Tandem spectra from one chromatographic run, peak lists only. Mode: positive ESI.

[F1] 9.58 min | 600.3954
117.0885 50
123.0389 81
137.0549 75
175.1300 47
181.0800 60
195.0963 42
197.0742 37
237.1035 53
329.1541 66
600.3920 999

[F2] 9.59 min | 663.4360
87.0427 30
99.0791 27
115.0739 26
117.0883 45
123.0401 26
175.1297 45
233.1692 25
389.2448 32
447.2894 30
663.4307 999

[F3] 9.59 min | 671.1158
117.0892 999
123.0406 506
133.0837 522
175.1299 504
313.1917 391
389.2458 633
447.2858 668
483.3001 404
505.3226 405
653.4015 374

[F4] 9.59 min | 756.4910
99.0790 17
115.0730 13
117.0888 16
123.0405 13
133.0840 22
137.0558 15
157.1208 13
175.1306 14
197.0747 12
756.4893 999

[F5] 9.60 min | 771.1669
117.0894 23
123.0381 22
133.0836 20
175.1310 20
177.1095 20
756.1561 20
767.4928 19
769.2498 39
769.4988 41
771.1647 999

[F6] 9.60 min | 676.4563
115.0727 175
117.0896 206
389.2453 188
447.2855 283
563.3698 183
672.7670 228
673.0986 999
673.4331 909
673.7640 448
674.1014 183

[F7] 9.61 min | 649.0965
99.0788 33
115.0723 27
117.0903 49
123.0389 34
175.1312 44
329.1530 39
389.2444 29
505.3227 38
563.3666 31
649.0917 999

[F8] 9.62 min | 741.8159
99.0789 12
115.0731 11
117.0896 30
123.0397 13
133.0838 17
175.1298 24
177.1110 12
195.0967 11
329.1514 12
741.8141 999

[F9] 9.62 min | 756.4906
108.0836 12
115.0732 13
117.0905 19
123.0396 16
133.0835 17
137.0548 14
175.1295 20
177.1086 14
233.1705 14
756.4888 999

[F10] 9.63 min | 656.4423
117.0891 506
123.0389 295
175.1295 288
389.2455 387
447.2867 367
505.3260 312
653.4130 927
653.6635 873
653.9138 999
654.1638 535

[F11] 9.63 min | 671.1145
115.0732 466
117.0893 999
123.0408 553
175.1304 569
193.0788 470
233.1709 460
389.2439 630
425.2551 487
447.2844 879
505.3297 517

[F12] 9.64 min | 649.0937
99.0788 24
117.0899 37
123.0395 26
175.1286 22
197.0748 19
389.2433 31
447.2861 37
505.3283 28
621.4083 24
649.0887 999

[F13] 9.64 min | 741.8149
115.0734 17
117.0884 30
123.0389 16
133.0830 14
157.1189 14
175.1298 20
177.1077 11
197.0749 12
563.3640 12
741.8118 999

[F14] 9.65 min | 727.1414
115.0728 19
117.0891 31
133.0827 21
157.1193 16
175.1296 24
723.4548 17
724.9709 47
725.2223 68
725.4736 88
727.1370 999

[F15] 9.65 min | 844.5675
117.0886 17
175.1287 17
389.2448 16
447.2845 19
505.3277 14
563.3658 16
621.4081 16
679.4482 17
795.5339 11
844.5665 999

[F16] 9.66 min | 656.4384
115.0722 404
117.0898 599
123.0398 700
175.1299 472
389.2440 560
447.2855 604
653.4092 999
653.6611 987
653.9117 572
654.1655 449

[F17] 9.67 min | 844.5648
117.0887 21
175.1289 16
389.2432 14
447.2856 18
505.3228 18
563.3654 16
621.4063 16
679.4461 12
737.4894 14
844.5643 999

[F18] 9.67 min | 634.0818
117.0890 38
123.0396 30
329.1505 37
447.2835 45
631.3967 79
631.6448 140
631.8996 92
632.1478 69
632.3983 28
634.0777 999

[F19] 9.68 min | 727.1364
115.0723 14
117.0882 28
123.0384 17
133.0835 13
175.1286 22
723.4487 14
724.9702 50
725.2211 85
725.4732 81
727.1349 999

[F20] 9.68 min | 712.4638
99.0788 14
115.0725 13
117.0878 30
123.0393 22
133.0827 18
157.1196 14
175.1295 24
447.2823 12
710.7071 12
712.4595 999

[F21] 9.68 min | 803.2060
117.0885 50
157.1180 27
233.1703 28
438.2788 33
467.2997 29
496.3199 28
525.3402 30
795.5261 29
799.8381 30
803.2030 999

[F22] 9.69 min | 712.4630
99.0794 15
115.0732 18
117.0888 25
123.0396 17
133.0839 14
175.1290 22
197.0752 15
447.2796 13
505.3210 12
712.4600 999

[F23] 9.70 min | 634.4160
117.0890 34
329.1507 30
389.2434 29
447.2857 40
505.3252 25
631.3998 57
631.6471 76
631.8968 60
632.1450 28
634.4128 999

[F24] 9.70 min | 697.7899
115.0729 19
117.0889 35
133.0837 22
137.0545 16
157.1195 18
175.1288 21
177.1097 14
447.2854 14
695.4473 14
697.7855 999

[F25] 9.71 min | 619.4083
331.9483 48
393.9616 93
413.9667 62
415.9663 55
455.9787 92
475.9845 84
477.9795 171
539.9953 498
558.0049 161
619.4030 999

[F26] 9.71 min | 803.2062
117.0888 39
175.1288 47
438.2794 32
467.3007 28
525.3406 32
799.5045 43
799.8381 61
800.1736 54
800.5081 32
803.2037 999

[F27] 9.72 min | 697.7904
115.0733 16
117.0891 40
123.0391 22
137.0539 12
175.1304 28
181.0807 13
389.2434 14
447.2849 14
505.3287 15
697.7869 999

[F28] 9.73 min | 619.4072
331.9491 38
393.9649 65
413.9704 46
415.9649 44
455.9817 58
475.9857 86
477.9829 147
539.9976 371
558.0088 120
619.4042 999

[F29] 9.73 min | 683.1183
115.0738 31
117.0882 32
123.0393 32
157.1214 26
175.1292 36
197.0750 27
679.4337 36
679.6820 50
679.9293 43
683.1118 999

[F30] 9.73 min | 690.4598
117.0890 739
123.0394 360
175.1304 573
389.2462 369
425.2570 403
447.2836 415
454.2727 396
688.4503 839
688.6994 987
688.9495 999

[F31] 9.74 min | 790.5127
108.0843 38
115.0735 33
117.0891 69
157.1190 36
175.1297 55
233.1707 36
389.2436 32
467.3021 32
505.3259 33
790.5099 999

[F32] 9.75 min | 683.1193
99.0801 19
115.0735 21
117.0887 37
123.0398 24
175.1302 19
447.2887 19
679.4321 35
679.6790 34
679.9317 22
683.1150 999

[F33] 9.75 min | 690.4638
117.0888 740
123.0389 455
175.1303 789
389.2473 550
447.2883 744
483.2962 435
505.3270 479
688.4520 839
688.7036 999
688.9541 996

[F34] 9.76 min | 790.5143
115.0738 38
117.0898 92
157.1199 43
175.1304 72
233.1726 47
447.2882 49
467.3020 37
505.3263 42
563.3702 40
790.5134 999

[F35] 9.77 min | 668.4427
99.0806 26
117.0892 46
123.0400 25
133.0849 23
175.1303 41
389.2447 25
666.4404 173
666.6897 238
666.9395 192
668.4370 999

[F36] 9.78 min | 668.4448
108.0840 22
117.0900 31
123.0404 26
175.1313 35
389.2465 27
447.2903 24
563.3697 24
666.4404 139
666.6924 190
668.4412 999

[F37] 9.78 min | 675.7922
117.0897 982
123.0404 741
175.1312 808
233.1714 660
389.2468 770
403.2451 694
432.2648 719
447.2893 999
490.3063 713
505.3311 719

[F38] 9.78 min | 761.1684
117.0907 17
123.0399 17
133.0854 14
157.1203 11
175.1306 16
757.9992 21
758.2485 32
758.4979 25
758.7540 20
761.1657 999

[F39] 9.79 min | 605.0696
117.0898 26
123.0403 62
137.0550 32
197.0764 29
329.1555 26
389.2486 29
447.2891 32
602.4723 25
603.4893 37
605.0694 999

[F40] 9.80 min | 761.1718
117.0902 21
123.0405 16
133.0841 15
175.1313 17
758.0038 16
758.2534 34
758.5007 25
758.7587 15
759.4894 12
761.1694 999

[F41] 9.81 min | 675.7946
117.0911 971
175.1324 834
377.2117 632
389.2481 617
432.2655 681
447.2916 967
461.2879 778
490.3072 805
505.3327 999
621.4184 592

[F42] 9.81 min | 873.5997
117.0901 25
175.1317 16
389.2486 17
447.2904 20
505.3300 16
563.3746 21
621.4177 18
679.4589 18
737.4986 18
873.5985 999

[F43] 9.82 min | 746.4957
99.0807 12
115.0751 11
117.0902 24
123.0402 15
133.0851 12
157.1217 14
175.1316 21
177.1125 10
255.1191 10
746.4942 999

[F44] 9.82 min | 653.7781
99.0814 22
117.0907 35
123.0409 23
175.1321 31
389.2497 26
447.2906 25
505.3321 22
563.3716 23
621.4152 27
653.7698 999

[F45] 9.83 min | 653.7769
99.0803 19
117.0913 44
123.0416 25
175.1333 32
389.2511 22
447.2930 31
505.3337 25
563.3772 27
621.4185 19
653.7722 999

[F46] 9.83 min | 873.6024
117.0911 19
175.1324 17
389.2496 14
447.2946 18
505.3349 16
563.3763 15
621.4189 17
679.4596 20
737.5034 13
873.6022 999

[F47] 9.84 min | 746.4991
115.0760 9
117.0907 13
123.0415 11
133.0850 11
157.1209 10
175.1319 13
329.1555 8
505.3342 11
731.4836 9
746.4968 999

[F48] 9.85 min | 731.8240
99.0801 13
115.0750 14
117.0909 27
123.0418 17
133.0853 14
137.0573 15
157.1226 12
175.1320 18
233.1743 11
731.8215 999

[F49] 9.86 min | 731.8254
99.0802 17
117.0913 18
123.0423 14
133.0854 12
157.1230 15
175.1334 21
197.0775 9
389.2425 11
447.2886 9
731.8237 999

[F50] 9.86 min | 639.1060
99.0806 25
108.0862 26
117.0912 35
175.1329 28
389.2515 30
447.2949 42
563.3770 25
635.6657 53
635.9178 28
639.0997 999

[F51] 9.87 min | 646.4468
117.0919 473
175.1327 519
329.1570 460
389.2537 513
447.2936 538
505.3349 496
643.5274 567
644.4356 697
644.6875 999
644.9401 538

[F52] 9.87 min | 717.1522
117.0912 31
157.1226 19
175.1321 25
713.9802 75
714.2319 120
714.4796 103
714.7338 62
714.9862 35
715.4660 63
717.1484 999

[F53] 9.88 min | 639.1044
117.0916 27
123.0421 20
137.0578 15
175.1342 19
389.2540 19
447.2942 20
505.3431 17
563.3768 16
635.6691 27
639.1011 999

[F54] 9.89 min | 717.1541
117.0921 29
123.0423 16
175.1339 20
713.9830 73
714.2343 103
714.4840 80
714.7346 53
714.9846 25
715.4705 46
717.1506 999

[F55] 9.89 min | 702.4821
108.0865 21
115.0762 24
117.0915 39
123.0426 25
137.0585 27
175.1335 32
197.0791 26
233.1755 23
237.1124 24
702.4758 999

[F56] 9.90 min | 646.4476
117.0912 348
123.0422 334
175.1342 294
389.2543 355
438.2908 288
447.2947 323
643.5339 447
644.4382 819
644.6909 999
644.9415 735

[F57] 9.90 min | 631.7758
117.0915 999
123.0422 850
329.1600 708
389.2535 690
395.2533 739
409.2709 706
419.2648 865
424.2734 941
447.2954 756
453.2945 747

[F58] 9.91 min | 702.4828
87.0455 15
99.0814 17
115.0765 19
117.0915 36
123.0420 19
157.1241 18
175.1350 22
197.0811 15
329.1621 17
702.4790 999

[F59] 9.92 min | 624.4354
393.9754 26
455.9908 22
476.0012 26
477.9950 37
540.0125 114
558.0233 38
622.0358 999
624.4271 191

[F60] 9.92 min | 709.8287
117.0916 999
175.1348 901
389.2545 671
396.2469 672
425.2656 565
447.2979 762
454.2871 532
483.3097 662
505.3377 572
512.3282 602

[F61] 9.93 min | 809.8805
87.0457 13
99.0810 14
117.0927 23
157.1226 12
175.1337 24
233.1772 14
795.5453 13
806.2969 12
806.5457 13
809.8798 999

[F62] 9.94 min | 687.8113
115.0766 22
117.0923 36
123.0431 20
133.0880 17
233.1769 21
237.1137 17
329.1618 18
447.2974 22
685.5810 19
687.8059 999

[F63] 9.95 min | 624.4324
393.9762 23
475.9982 25
477.9970 42
540.0146 113
558.0258 34
622.0380 999
624.4299 311

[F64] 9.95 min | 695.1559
117.0930 430
175.1352 352
389.2554 336
432.2765 417
447.3002 368
691.9711 333
692.2267 704
692.4752 608
692.7296 408
693.4595 999

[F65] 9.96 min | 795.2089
117.0926 49
380.2513 43
409.2716 56
438.2952 78
447.3000 42
467.3156 64
496.3365 66
525.3597 56
554.3796 50
795.2064 999

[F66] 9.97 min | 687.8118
115.0770 16
117.0936 32
123.0446 21
157.1250 14
175.1359 26
329.1637 14
389.2603 15
447.3008 17
685.5840 13
687.8086 999

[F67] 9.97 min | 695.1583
117.0931 474
175.1361 467
389.2569 428
432.2794 399
447.3018 369
691.9799 515
692.2306 999
692.4775 882
692.7296 484
693.4667 619

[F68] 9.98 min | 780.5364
87.0462 8
99.0818 10
115.0775 11
117.0929 24
123.0429 10
133.0882 13
157.1239 10
175.1365 18
233.1792 13
780.5352 999

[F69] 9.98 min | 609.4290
115.0773 15
117.0932 27
123.0430 25
137.0602 19
389.2572 30
447.3013 38
505.3470 24
563.3885 26
607.9216 23
609.4238 999

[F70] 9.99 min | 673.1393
117.0935 30
157.1253 16
175.1369 24
329.1663 16
447.3034 25
505.3453 23
563.3864 18
621.4319 18
671.4518 105
673.1353 999

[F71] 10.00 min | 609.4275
117.0939 13
123.0430 20
181.0883 14
389.2595 19
447.3031 25
467.3195 13
505.3450 29
563.3922 19
607.9243 19
609.4256 999

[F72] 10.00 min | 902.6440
117.0932 16
157.1258 14
447.3054 15
505.3455 15
563.3909 18
621.4338 18
679.4791 17
737.5194 17
900.6387 19
902.6431 999

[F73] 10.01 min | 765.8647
99.0827 12
115.0773 12
117.0930 18
123.0442 10
175.1364 12
762.2794 16
762.5309 10
763.2592 13
763.5162 14
765.8621 999

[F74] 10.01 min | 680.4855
117.0937 999
175.1367 737
389.2593 807
409.2744 715
438.2971 641
439.2880 803
447.3004 773
468.3111 745
497.3304 645
505.3485 619

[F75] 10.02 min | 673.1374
115.0777 11
117.0936 22
175.1371 14
389.2596 18
405.2551 13
447.3014 18
505.3475 12
563.3945 14
671.4517 49
673.1351 999

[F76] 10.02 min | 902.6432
117.0930 15
447.3024 15
505.3457 15
621.4337 18
679.4783 15
737.5173 15
843.9119 18
900.6384 24
900.9702 20
902.6429 999

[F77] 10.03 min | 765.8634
115.0786 7
117.0931 19
133.0881 8
157.1263 10
175.1366 12
447.2984 7
762.0289 8
762.2787 14
762.5231 9
765.8613 999

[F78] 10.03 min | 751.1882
87.0463 8
99.0834 9
117.0942 14
133.0889 9
157.1247 11
175.1369 14
197.0813 9
747.5154 13
747.7685 9
751.1855 999

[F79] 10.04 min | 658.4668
117.0927 30
175.1366 23
505.3434 26
621.4319 26
655.4551 54
655.7068 107
655.9576 84
656.2073 49
656.4570 26
658.4593 999

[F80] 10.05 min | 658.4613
117.0927 24
123.0440 19
389.2589 19
447.3027 21
505.3438 20
655.4529 50
655.7051 67
655.9536 75
656.2090 38
658.4568 999

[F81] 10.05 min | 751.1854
99.0824 11
117.0927 18
123.0441 11
133.0873 12
157.1236 10
175.1353 11
447.2904 11
505.3415 8
747.5158 10
751.1833 999

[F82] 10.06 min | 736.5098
99.0833 9
115.0774 10
117.0937 18
123.0441 13
133.0877 8
157.1260 12
175.1360 16
233.1796 12
447.2986 8
736.5073 999

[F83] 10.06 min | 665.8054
117.0929 737
359.2307 578
380.2553 632
389.2585 795
417.2711 580
438.2970 667
446.2950 705
447.2999 999
475.3106 560
505.3460 638

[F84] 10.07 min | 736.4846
99.0795 10
115.0726 9
117.0890 18
123.0394 9
133.0838 10
157.1188 8
175.1303 14
389.2457 8
505.3304 8
736.4828 999

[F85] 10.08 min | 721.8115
117.0891 19
123.0397 16
157.1190 15
175.1296 20
718.9556 54
719.2068 92
719.4581 95
719.7081 46
719.9619 22
721.8071 999

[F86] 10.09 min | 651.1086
117.0892 263
389.2440 236
409.2609 247
424.2676 394
447.2859 372
453.2852 323
477.3010 231
482.3081 269
505.3274 237
649.4144 999

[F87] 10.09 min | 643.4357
108.0845 532
117.0894 947
123.0396 999
157.1193 488
181.0811 520
197.0763 497
329.1509 652
389.2484 620
447.2862 740
563.3699 565

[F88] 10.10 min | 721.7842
115.0692 13
117.0844 19
175.1245 16
447.2709 12
718.9304 26
719.1828 54
719.4310 43
719.6809 24
719.9361 14
721.7822 999

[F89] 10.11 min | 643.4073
115.0697 19
117.0841 34
123.0346 26
181.0744 19
197.0686 19
329.1402 27
389.2341 21
447.2690 24
621.3864 23
643.4020 999

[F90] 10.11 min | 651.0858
117.0854 325
389.2315 266
395.2312 245
409.2445 291
447.2714 403
453.2728 284
482.2911 337
505.3105 328
511.3091 255
649.3897 999

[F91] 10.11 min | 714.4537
117.0857 999
123.0348 581
175.1238 806
197.0695 626
432.2481 604
447.2713 691
461.2677 659
467.2823 547
519.3095 547
658.4105 560

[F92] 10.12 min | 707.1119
87.0402 17
115.0689 18
117.0844 35
175.1231 27
447.2713 17
703.4356 62
703.6900 66
703.9396 39
704.1852 19
707.1076 999

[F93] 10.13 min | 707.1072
99.0759 17
117.0845 25
123.0348 15
175.1228 24
233.1628 15
447.2679 18
703.4357 51
703.6868 47
703.9356 36
707.1038 999

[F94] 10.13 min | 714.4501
117.0845 381
374.2076 253
432.2475 271
447.2680 282
461.2659 235
490.2853 253
505.3059 209
519.3023 226
577.3462 219
714.4417 999

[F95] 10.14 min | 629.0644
108.0797 29
117.0843 39
123.0341 33
181.0739 32
329.1366 32
389.2303 30
447.2671 37
505.3058 35
627.3743 105
629.0590 999

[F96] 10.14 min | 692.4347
87.0389 21
115.0696 24
117.0848 35
123.0350 33
157.1148 37
175.1234 45
233.1617 26
329.1374 29
505.3033 21
692.4290 999

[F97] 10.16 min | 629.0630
117.0838 27
123.0347 24
389.2306 23
447.2683 27
505.3075 23
563.3464 20
621.3854 20
627.3764 51
627.4949 21
629.0593 999

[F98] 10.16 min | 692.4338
99.0757 16
108.0801 18
115.0693 20
117.0840 30
123.0345 19
175.1239 23
197.0672 19
329.1416 17
447.2664 22
692.4300 999

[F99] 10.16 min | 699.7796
117.0848 349
409.2441 233
447.2694 243
468.2727 256
497.2957 262
696.9164 575
697.1683 993
697.4165 999
697.6688 476
697.9199 276

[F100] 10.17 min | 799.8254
99.0752 14
117.0855 17
157.1153 13
175.1232 13
409.2451 16
438.2649 13
467.2858 16
795.5044 12
797.4901 11
799.8244 999

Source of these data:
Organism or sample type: Mus musculus
MS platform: maXis
Study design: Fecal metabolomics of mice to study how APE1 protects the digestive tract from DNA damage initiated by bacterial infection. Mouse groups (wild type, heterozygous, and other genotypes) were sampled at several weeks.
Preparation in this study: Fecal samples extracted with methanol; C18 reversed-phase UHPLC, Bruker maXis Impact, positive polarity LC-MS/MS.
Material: feces
Method: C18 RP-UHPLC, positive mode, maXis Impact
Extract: methanol
Study: SEED Mouse Fecal
